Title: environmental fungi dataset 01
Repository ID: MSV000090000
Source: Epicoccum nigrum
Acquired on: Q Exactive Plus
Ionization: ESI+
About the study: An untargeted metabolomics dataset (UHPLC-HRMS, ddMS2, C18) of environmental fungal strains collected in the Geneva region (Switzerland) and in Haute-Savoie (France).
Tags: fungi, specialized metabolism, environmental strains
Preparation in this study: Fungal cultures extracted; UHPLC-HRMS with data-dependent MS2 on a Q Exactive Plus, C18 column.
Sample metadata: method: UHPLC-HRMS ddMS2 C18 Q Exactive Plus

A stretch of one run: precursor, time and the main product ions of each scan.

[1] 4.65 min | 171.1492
55.0551: 0.12 | 69.0706: 0.03 | 72.0452: 0.57 | 83.0862: 0.14 | 89.0716: 0.63 | 94.0613: 0.01 | 97.0080: 0.02 | 126.9559: 0.01 | 148.0181: 0.04 | 171.1493: 1.00

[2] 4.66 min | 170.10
55.9354: 0.03 | 65.0394: 0.01 | 65.9586: 0.03 | 88.9690: 0.02 | 92.0501: 0.14 | 93.0579: 0.20 | 105.9552: 0.01 | 114.9718: 0.01 | 128.9510: 0.16 | 146.9616: 0.14 | 146.9817: 0.02 | 153.0699: 0.01 | 170.0966: 1.00

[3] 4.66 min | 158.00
57.0708: 0.02 | 78.9978: 0.14 | 97.0082: 0.52 | 102.0918: 0.07 | 106.9924: 0.29 | 125.0028: 1.00 | 139.0184: 0.05 | 148.0186: 0.03 | 158.0034: 0.03

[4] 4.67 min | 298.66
57.0707: 0.80 | 59.0824: 0.37 | 91.0583: 0.61 | 116.8422: 0.37 | 122.0229: 0.40 | 229.2029: 0.42 | 268.9959: 1.00

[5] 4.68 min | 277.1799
57.0708: 0.22 | 121.1010: 0.01 | 179.1074: 0.10 | 232.8627: 0.01 | 235.1696: 0.51 | 277.1802: 1.00

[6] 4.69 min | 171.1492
55.0551: 0.11 | 69.0707: 0.03 | 72.0452: 0.60 | 83.0862: 0.16 | 88.9532: 0.01 | 89.0716: 0.64 | 92.0501: 0.01 | 93.0579: 0.03 | 94.0612: 0.03 | 97.0081: 0.03 | 130.0081: 0.03 | 144.9659: 0.02 | 148.0187: 0.05 | 171.1493: 1.00

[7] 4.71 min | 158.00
78.9978: 0.15 | 97.0082: 0.54 | 102.0918: 0.06 | 106.9925: 0.27 | 125.0029: 1.00 | 139.0183: 0.04 | 148.0188: 0.04 | 158.0030: 0.03

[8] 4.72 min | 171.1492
55.0551: 0.10 | 69.0706: 0.02 | 72.0452: 0.58 | 83.0863: 0.14 | 89.0716: 0.63 | 93.0581: 0.01 | 94.0611: 0.02 | 97.0080: 0.03 | 126.9561: 0.02 | 148.0188: 0.05 | 171.1493: 1.00

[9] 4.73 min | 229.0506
65.9609: 0.19 | 97.9626: 0.02 | 160.9528: 0.02 | 198.8756: 0.02 | 229.0507: 1.00

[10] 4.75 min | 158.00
78.9978: 0.13 | 97.0082: 0.44 | 102.0918: 0.06 | 106.9925: 0.29 | 125.0028: 1.00 | 139.0182: 0.04 | 148.0188: 0.04 | 158.0031: 0.02

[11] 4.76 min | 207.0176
55.0188: 0.38 | 102.9570: 0.02 | 115.0214: 0.09 | 115.9644: 1.00 | 116.9724: 0.27 | 129.9802: 0.04 | 133.9748: 0.51 | 138.9803: 0.03 | 142.9753: 0.02 | 143.0162: 0.47 | 156.9909: 0.07 | 165.9914: 0.07 | 175.0424: 0.04 | 184.0016: 0.28

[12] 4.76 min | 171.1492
55.0552: 0.10 | 67.0912: 0.01 | 69.0706: 0.03 | 72.0452: 0.54 | 83.0863: 0.13 | 89.0716: 0.58 | 93.0581: 0.01 | 94.0613: 0.01 | 97.0081: 0.03 | 148.0186: 0.03 | 171.1494: 1.00
